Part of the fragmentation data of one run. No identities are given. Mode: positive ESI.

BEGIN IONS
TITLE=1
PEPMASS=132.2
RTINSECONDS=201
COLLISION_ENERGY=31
86.1 100
END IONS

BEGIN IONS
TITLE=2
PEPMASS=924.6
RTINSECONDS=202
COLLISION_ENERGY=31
816.6 100
866.1 99
686.4 41
807.7 26
857.6 20
599.3 18
767.1 11
900.4 8
856.8 7
802.4 7
687.4 7
852.1 7
569.3 6
901.3 5
867.2 5
906.7 4
470.3 4
907.5 4
757.8 4
803.0 4
831.3 4
600.3 3
784.8 3
785.5 3
END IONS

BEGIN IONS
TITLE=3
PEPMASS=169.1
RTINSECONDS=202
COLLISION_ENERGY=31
151.1 100
150.1 75
141.2 5
124.1 4
136.9 4
END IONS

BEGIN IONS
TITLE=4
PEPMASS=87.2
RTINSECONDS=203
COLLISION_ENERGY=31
69.1 100
END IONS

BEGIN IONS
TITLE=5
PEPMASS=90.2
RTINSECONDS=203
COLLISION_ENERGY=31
72.0 100
62.0 84
60.9 9
58.1 5
73.1 4
END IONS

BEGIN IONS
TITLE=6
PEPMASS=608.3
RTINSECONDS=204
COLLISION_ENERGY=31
591.2 100
END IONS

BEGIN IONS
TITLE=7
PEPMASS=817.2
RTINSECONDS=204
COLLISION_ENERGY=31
758.6 100
583.4 63
319.2 58
387.2 50
799.3 36
800.1 35
447.2 33
759.5 24
649.1 21
584.4 21
760.1 21
658.2 21
696.4 17
749.6 16
594.2 16
731.5 16
330.3 13
270.2 12
302.0 12
672.3 11
369.3 11
388.2 11
301.2 10
604.4 9
448.2 8
429.3 8
760.9 8
808.2 7
750.6 7
650.0 7
274.1 7
783.0 6
697.4 6
732.4 6
793.9 6
801.3 6
END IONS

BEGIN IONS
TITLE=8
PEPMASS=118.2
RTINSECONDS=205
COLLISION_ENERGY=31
72.1 100
END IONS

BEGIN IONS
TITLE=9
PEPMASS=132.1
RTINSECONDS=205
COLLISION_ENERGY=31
86.1 100
END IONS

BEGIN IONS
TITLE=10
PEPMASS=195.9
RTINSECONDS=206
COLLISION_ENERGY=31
163.9 100
178.1 7
177.1 4
END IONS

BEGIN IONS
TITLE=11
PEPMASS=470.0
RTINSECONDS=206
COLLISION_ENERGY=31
396.2 100
452.2 31
423.2 20
397.2 11
451.3 11
425.2 8
434.5 8
447.3 8
424.2 7
450.4 7
408.8 6
461.6 6
454.3 6
440.8 6
439.1 5
455.9 5
453.3 5
442.4 5
392.9 5
460.7 4
457.3 4
313.2 4
407.6 4
409.8 4
427.2 3
364.1 3
347.0 3
END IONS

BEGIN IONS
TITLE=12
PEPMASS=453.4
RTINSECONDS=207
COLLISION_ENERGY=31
435.4 100
436.3 28
209.2 12
336.3 7
226.2 6
210.2 4
END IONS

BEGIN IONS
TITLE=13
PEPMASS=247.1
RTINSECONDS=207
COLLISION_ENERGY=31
144.1 100
203.1 23
229.0 13
185.1 4
END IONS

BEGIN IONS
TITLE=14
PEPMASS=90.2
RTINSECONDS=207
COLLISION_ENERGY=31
72.1 100
61.8 80
73.2 5
60.8 4
58.1 4
57.2 4
90.0 4
END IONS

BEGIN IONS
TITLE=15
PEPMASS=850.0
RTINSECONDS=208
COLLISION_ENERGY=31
752.1 100
785.2 95
832.3 51
723.7 28
631.8 27
775.6 22
809.7 21
786.4 21
776.4 19
837.6 18
815.0 14
805.7 13
783.5 12
779.0 12
773.0 11
829.6 11
742.7 10
660.4 10
784.5 10
760.0 10
746.1 10
828.3 9
779.6 9
834.7 8
833.9 8
831.7 8
665.3 8
770.1 7
664.4 7
839.2 7
806.5 7
674.4 7
782.0 7
830.7 7
737.3 6
714.6 6
END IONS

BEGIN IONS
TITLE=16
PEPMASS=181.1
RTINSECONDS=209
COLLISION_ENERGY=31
134.1 100
133.1 49
135.1 31
136.1 4
END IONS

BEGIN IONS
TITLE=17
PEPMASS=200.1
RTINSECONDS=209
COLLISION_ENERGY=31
154.0 100
182.2 97
183.2 92
181.1 42
74.2 20
125.1 16
100.1 12
163.2 10
171.1 9
166.9 9
153.0 7
124.1 7
168.1 6
111.3 5
172.1 5
157.1 4
139.3 4
156.1 4
158.1 3
155.1 3
END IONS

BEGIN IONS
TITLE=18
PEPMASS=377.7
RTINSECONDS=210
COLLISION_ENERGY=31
360.3 100
333.2 31
369.1 29
334.2 26
359.3 23
135.2 19
361.2 16
269.4 16
331.3 15
242.1 13
314.2 13
136.1 12
349.3 12
342.2 10
367.8 10
332.4 9
362.4 9
347.3 9
243.2 9
316.3 8
133.2 8
197.0 8
377.5 7
330.2 7
268.7 6
358.1 6
302.6 6
162.1 6
299.5 6
151.3 6
327.3 5
319.3 5
214.9 5
221.2 5
304.1 5
198.9 5
END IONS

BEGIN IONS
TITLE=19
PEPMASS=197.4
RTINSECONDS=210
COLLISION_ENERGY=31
124.1 100
179.0 25
180.1 13
168.2 10
165.2 9
181.2 9
164.3 7
166.2 5
END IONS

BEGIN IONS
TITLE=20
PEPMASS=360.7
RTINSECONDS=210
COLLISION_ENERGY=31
317.1 100
342.2 43
313.2 35
343.2 31
314.2 28
316.5 24
312.2 19
328.3 16
289.1 14
341.2 13
332.3 10
361.1 9
315.2 8
331.5 8
298.1 8
297.4 7
318.2 7
327.2 6
268.3 5
193.2 5
284.4 5
344.2 4
303.2 4
333.2 4
345.9 4
262.2 4
329.3 4
260.9 4
182.0 3
238.1 3
218.4 3
117.0 3
271.3 3
250.2 3
168.2 3
165.1 3
END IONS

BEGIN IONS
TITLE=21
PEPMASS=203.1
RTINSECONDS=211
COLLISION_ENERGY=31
159.1 100
185.3 41
156.1 20
184.3 16
160.1 12
158.0 9
144.2 9
168.0 8
161.2 6
157.1 6
186.2 5
141.9 4
143.3 4
113.7 4
167.1 4
119.4 4
121.2 4
174.9 3
END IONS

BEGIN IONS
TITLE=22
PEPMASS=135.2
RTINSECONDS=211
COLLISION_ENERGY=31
89.1 100
135.1 11
107.2 5
END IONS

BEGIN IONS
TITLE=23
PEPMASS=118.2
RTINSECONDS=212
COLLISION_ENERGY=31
72.1 100
END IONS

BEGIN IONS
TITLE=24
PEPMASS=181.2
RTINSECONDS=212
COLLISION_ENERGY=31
134.1 100
133.1 63
135.1 27
149.1 11
162.0 4
132.1 3
163.1 3
END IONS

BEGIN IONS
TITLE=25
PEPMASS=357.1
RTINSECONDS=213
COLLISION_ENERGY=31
340.1 100
348.6 72
END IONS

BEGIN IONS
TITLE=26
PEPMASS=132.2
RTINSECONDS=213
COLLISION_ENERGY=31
86.1 100
END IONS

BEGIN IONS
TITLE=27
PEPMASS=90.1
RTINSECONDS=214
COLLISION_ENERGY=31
72.1 100
61.9 57
61.1 16
57.2 5
73.0 3
END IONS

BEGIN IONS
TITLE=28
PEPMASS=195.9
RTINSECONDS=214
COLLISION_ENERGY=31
164.0 100
163.4 12
178.1 9
177.1 6
END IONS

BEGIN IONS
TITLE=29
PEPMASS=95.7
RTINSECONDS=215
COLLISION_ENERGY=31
67.2 100
68.2 18
79.1 16
63.3 13
END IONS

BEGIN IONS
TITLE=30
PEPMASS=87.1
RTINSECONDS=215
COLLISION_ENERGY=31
69.1 100
END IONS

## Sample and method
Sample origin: Rattus norvegicus
MS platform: Thermo Q Exactive Orbitrap
Material: brain tissue
Method: positive mode, reversed phase C18-PFP
This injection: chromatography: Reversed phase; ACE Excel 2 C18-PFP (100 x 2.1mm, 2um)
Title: Cocaine administration and withdrawal
Repository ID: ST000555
